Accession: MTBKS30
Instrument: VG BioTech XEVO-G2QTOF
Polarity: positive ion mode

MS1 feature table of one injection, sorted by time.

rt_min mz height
1.53 435.975 4.8e2
1.53 682.898 3.6e2
1.53 435.967 3.6e2
1.54 439.973 6.0e2
1.54 440.978 6.2e2
1.54 440.986 4.2e2
1.55 246.952 3.6e2
1.55 391.981 4.4e2
1.55 287.979 4.7e2
1.55 242.980 3.8e2
1.56 182.077 4.2e2
1.56 182.081 5.1e2
1.56 121.064 3.4e2
1.56 142.122 3.4e2
1.57 172.059 5.5e2
1.57 439.976 4.6e2
1.60 391.989 3.2e2
1.60 202.954 4.0e2
1.60 242.985 3.6e2
1.60 308.092 7.2e2
1.60 215.021 3.9e2
1.61 335.940 8.8e2
1.61 141.957 7.2e2
1.61 391.979 3.2e2
1.62 242.983 3.5e2
1.62 160.108 3.3e2
1.63 143.959 3.3e2
1.63 263.959 8.8e2
1.63 202.956 4.4e2
1.63 187.940 3.2e2
1.64 202.952 3.7e2
1.65 98.983 4.1e2
1.65 287.978 3.5e2
1.66 230.989 6.3e2
1.66 263.964 3.8e2
1.67 198.149 4.3e2
1.67 308.091 5.9e2
1.67 230.991 4.6e2
1.67 438.982 4.4e2
1.68 287.981 4.3e2
1.69 98.984 3.4e2
1.69 202.955 3.8e2
1.70 182.079 4.8e2
1.70 335.936 3.8e2
1.71 230.985 5.6e2
1.71 172.062 3.2e2
1.71 438.977 4.7e2
1.71 148.060 6.4e2
1.72 291.950 7.2e2
1.73 202.951 3.9e2
1.73 393.981 7.5e2
1.73 202.181 3.6e2
1.74 186.955 3.1e2
1.74 263.958 5.3e2
1.75 172.060 7.3e2
1.75 437.976 3.4e2
1.75 112.093 3.9e2
1.75 291.953 3.9e2
1.76 251.640 3.6e2
1.76 202.955 3.6e2
1.76 201.953 5.6e2
1.76 335.944 4.5e2
1.76 172.057 3.3e2
1.77 319.982 7.7e2
1.77 393.988 4.3e2
1.77 186.956 3.1e2
1.77 202.951 3.9e2
1.78 136.076 5.9e2
1.78 98.984 3.3e2
1.79 230.985 5.0e2
1.79 217.950 3.8e2
1.79 175.024 3.6e2
1.80 112.095 3.3e2
1.80 393.983 5.3e2
1.80 221.090 4.1e2
1.80 242.137 7.7e2
1.81 319.984 3.8e2
1.81 198.147 5.3e2
1.81 242.139 7.6e2
1.81 221.092 3.4e2
1.81 142.123 4.4e2
1.82 201.956 5.1e2
1.82 242.982 4.3e2
1.82 201.952 5.2e2
1.82 437.971 3.1e2
1.83 186.954 3.8e2
1.83 200.162 4.1e2
1.83 122.068 3.7e2
1.83 138.091 8.8e2
1.84 251.142 3.4e2
1.84 202.953 4.9e2
1.84 147.026 4.7e2
1.84 308.094 3.3e2
1.84 263.957 3.1e2
1.84 291.950 5.9e2
1.85 201.955 6.3e2
1.85 147.029 5.4e2
1.85 202.951 4.9e2
1.85 111.007 4.7e2
1.86 186.956 4.6e2
1.86 335.938 3.3e2
1.87 133.105 6.4e2
1.87 198.149 6.0e2
1.87 242.982 4.4e2
1.88 202.951 5.6e2
1.88 263.956 4.2e2
1.89 198.147 6.6e2
1.89 113.964 4.3e2
1.89 263.958 3.1e2
1.90 186.953 4.0e2
1.91 268.108 4.4e2
1.91 203.186 4.2e2
1.91 335.944 3.3e2
1.91 128.954 3.5e2
1.91 142.122 4.9e2
1.91 169.978 3.4e2
1.92 201.957 6.2e2
1.92 269.150 8.2e2
1.92 201.169 3.6e2
1.92 335.938 4.1e2
1.92 203.183 6.2e2
1.92 308.093 4.0e2
1.93 186.957 6.1e2
1.93 152.056 5.8e2
1.93 157.013 6.3e2
1.94 291.952 3.9e2
1.94 291.948 3.6e2
1.94 202.951 6.9e2
1.94 308.089 3.1e2
1.95 182.985 4.0e2
1.95 202.954 4.9e2
1.96 156.966 3.5e2
1.96 111.007 4.4e2
1.96 171.993 3.7e2
1.96 476.121 3.3e2
1.97 186.954 5.0e2
1.97 242.983 3.7e2
1.97 158.002 4.0e2
1.98 202.182 6.5e2
1.98 308.091 3.1e2
1.99 186.958 6.0e2
1.99 147.028 4.3e2
2.00 180.086 4.3e2
2.00 201.952 3.8e2
2.00 605.243 3.5e2
2.01 202.951 6.4e2
2.01 111.017 3.5e2
2.01 180.089 5.0e2
2.01 201.956 3.7e2
2.02 242.980 3.6e2
2.02 158.001 3.9e2
2.02 221.092 5.3e2
2.02 163.085 4.3e2
2.02 175.088 4.6e2
2.03 242.983 3.2e2
2.03 113.964 4.0e2
2.03 221.095 3.5e2
2.03 163.038 3.1e2
2.04 158.004 3.8e2
2.05 128.950 7.5e2
2.05 182.986 3.7e2
2.05 168.103 4.1e2
2.05 166.085 4.0e2
2.07 476.124 3.7e2
2.07 240.161 3.7e2
2.08 242.987 4.1e2
2.08 201.955 3.3e2
2.08 163.038 3.5e2
2.09 110.020 3.6e2
2.09 111.007 4.0e2
2.11 251.141 6.4e2
2.11 242.981 3.4e2
2.11 606.247 5.0e2
2.12 606.240 6.7e2
2.14 271.075 8.5e2
2.14 181.063 5.8e2
2.14 88.111 3.7e2
2.14 382.184 3.6e2
2.15 127.070 5.1e2
2.15 374.108 7.6e2
2.15 202.953 5.8e2
2.15 606.236 8.6e2
2.16 150.071 3.1e2
2.16 171.991 4.1e2
2.16 193.069 3.4e2
2.16 157.013 4.1e2
2.17 182.985 4.3e2
2.17 355.106 8.1e2
2.18 606.244 4.0e2
2.18 467.050 3.6e2
2.18 171.993 4.1e2
2.18 128.951 8.1e2
2.19 164.042 4.2e2
2.19 353.081 4.2e2
2.19 202.954 4.4e2
2.20 249.124 4.9e2
2.20 186.956 6.6e2
2.20 202.951 6.1e2
2.20 113.964 4.7e2
2.21 250.129 4.3e2
2.22 113.961 3.3e2
2.22 123.045 4.1e2
2.22 355.109 3.2e2
2.22 169.977 4.0e2
2.23 123.044 5.7e2
2.23 125.064 5.6e2
2.23 253.145 4.9e2
2.23 232.096 4.7e2
2.24 169.979 3.8e2
2.25 355.102 4.4e2
2.25 138.055 4.3e2
2.26 202.950 5.9e2
2.27 209.091 4.6e2
2.27 192.064 6.9e2
2.27 242.982 3.2e2
2.27 209.094 3.6e2
2.27 355.107 3.3e2
2.28 149.060 8.0e2
2.28 605.244 4.8e2
2.28 209.092 5.2e2
2.29 605.233 3.9e2
2.29 121.064 3.1e2
2.29 103.054 4.8e2
2.29 135.067 5.4e2
2.30 158.069 4.1e2
2.30 199.986 3.1e2
2.30 111.020 4.2e2
2.31 237.090 5.3e2
2.31 113.963 3.2e2
2.31 242.979 3.1e2
2.31 182.985 4.3e2
2.31 149.061 3.3e2
2.32 171.992 4.5e2
2.32 129.054 3.4e2
2.32 147.029 3.2e2
2.33 156.965 3.2e2
2.34 605.229 6.3e2
2.34 202.957 3.8e2
2.34 171.148 5.4e2
2.34 278.607 6.6e2
2.35 139.001 3.3e2
2.35 110.018 3.6e2
2.36 156.964 3.7e2
2.36 112.018 3.4e2
2.36 188.038 4.3e2
2.36 169.977 6.1e2
2.36 242.982 4.4e2
2.36 221.090 4.1e2
2.37 279.112 3.2e2
2.37 129.017 6.8e2
2.37 111.022 4.5e2
2.38 221.096 4.0e2
2.38 605.243 7.1e2
2.38 158.003 4.8e2
2.38 129.021 3.2e2
2.39 113.963 3.9e2
2.39 157.014 3.3e2
2.40 169.978 4.3e2
2.40 141.961 5.0e2
2.41 182.984 4.2e2
2.41 139.002 4.2e2
2.42 182.987 3.4e2
2.42 182.985 4.3e2
2.42 202.955 4.1e2
2.44 186.956 8.4e2
2.44 184.097 4.2e2
2.44 250.131 8.1e2
2.45 606.227 4.4e2
2.45 204.141 3.5e2
2.46 253.143 5.1e2
2.46 202.951 5.9e2
2.46 242.981 3.7e2
2.46 355.105 3.8e2
2.47 186.112 4.4e2
2.47 163.038 5.2e2
2.47 283.169 5.5e2
2.48 283.161 4.0e2
2.49 158.003 5.4e2
2.49 169.974 4.3e2
2.49 169.979 4.5e2
2.49 242.983 3.2e2
2.50 236.145 3.4e2
2.50 606.242 3.5e2
2.50 249.121 3.1e2
2.52 158.003 4.6e2
2.52 182.988 3.5e2
2.53 159.968 3.1e2
2.53 141.958 6.0e2
2.54 202.954 4.2e2
2.54 158.001 4.3e2
2.55 154.991 3.2e2
2.55 186.956 7.8e2
2.56 171.992 4.9e2
2.57 139.039 3.2e2
2.57 169.976 6.3e2
2.57 113.965 4.0e2
2.58 335.110 3.2e2
2.59 242.984 3.4e2
2.59 156.967 3.3e2
2.59 158.005 5.3e2
2.60 168.067 3.5e2
2.61 141.961 4.0e2
2.61 605.234 3.5e2
2.61 168.063 3.1e2
2.63 182.985 4.6e2
2.63 202.951 4.8e2
2.64 182.982 3.1e2
2.64 171.995 3.8e2
2.64 251.139 3.9e2
2.65 239.147 3.2e2
2.65 238.108 5.2e2
2.65 516.116 4.2e2
2.65 238.104 4.3e2
2.66 186.956 7.6e2
2.66 517.132 8.8e2
2.66 708.188 4.3e2
2.66 499.125 3.9e2
2.66 708.196 3.7e2
2.66 137.060 3.1e2
2.66 724.210 3.1e2
2.67 248.127 5.0e2
2.67 242.138 5.2e2
2.67 803.131 4.7e2
2.68 723.178 4.3e2
2.68 516.124 6.8e2
2.68 711.196 3.6e2
2.68 721.158 3.1e2
2.68 341.065 7.0e2
2.68 724.195 3.2e2
2.69 517.141 5.7e2
2.69 178.058 3.9e2
2.69 248.127 7.0e2
2.69 267.161 5.5e2
2.69 89.505 3.1e2
2.70 529.097 3.3e2
2.70 251.137 3.1e2
2.70 235.144 7.0e2
2.70 516.122 4.1e2
2.70 323.055 3.7e2
2.71 710.212 5.3e2
2.71 202.950 3.7e2
2.71 705.185 6.0e2
2.72 182.983 4.9e2
2.73 158.005 3.2e2
2.73 112.015 3.2e2
2.73 182.980 3.5e2
2.73 242.980 3.5e2
2.74 169.048 3.7e2
2.74 355.106 5.2e2
2.75 289.113 6.5e2
2.75 202.952 4.3e2
2.75 298.201 7.4e2
2.75 307.168 3.7e2
2.76 515.115 3.5e2
2.77 141.958 6.5e2
2.77 710.203 4.2e2
2.77 110.020 7.2e2
2.77 298.204 5.0e2
2.78 515.125 3.7e2
2.78 705.172 4.3e2
2.78 189.071 7.6e2
2.78 111.020 6.4e2
2.78 658.152 5.2e2
2.78 171.991 3.6e2
2.78 287.108 3.4e2
2.79 202.947 3.2e2
2.79 206.101 7.5e2
2.80 146.059 5.1e2
2.80 171.993 4.6e2
2.80 517.127 4.1e2
2.80 209.095 4.1e2
2.80 705.158 3.9e2
2.80 281.097 3.5e2
2.80 517.140 3.6e2
2.81 192.066 4.4e2
2.81 113.963 3.3e2
2.81 199.988 3.1e2
2.81 209.091 3.9e2
2.81 658.139 3.3e2
2.81 709.212 5.6e2
2.82 658.163 6.6e2
2.82 674.160 4.6e2
2.82 707.174 6.3e2
2.82 413.143 4.5e2
2.82 156.966 3.3e2
2.82 692.150 3.8e2
2.82 127.075 3.2e2
2.82 181.087 4.3e2
2.83 190.085 6.4e2
2.83 129.018 6.0e2
2.83 152.107 5.1e2
2.83 658.153 7.2e2
2.83 136.084 4.2e2
2.83 190.087 3.6e2
2.83 692.159 7.1e2
2.84 139.003 4.2e2
2.84 169.972 3.5e2
2.84 341.087 6.4e2
2.84 659.166 4.6e2
2.84 158.002 5.2e2
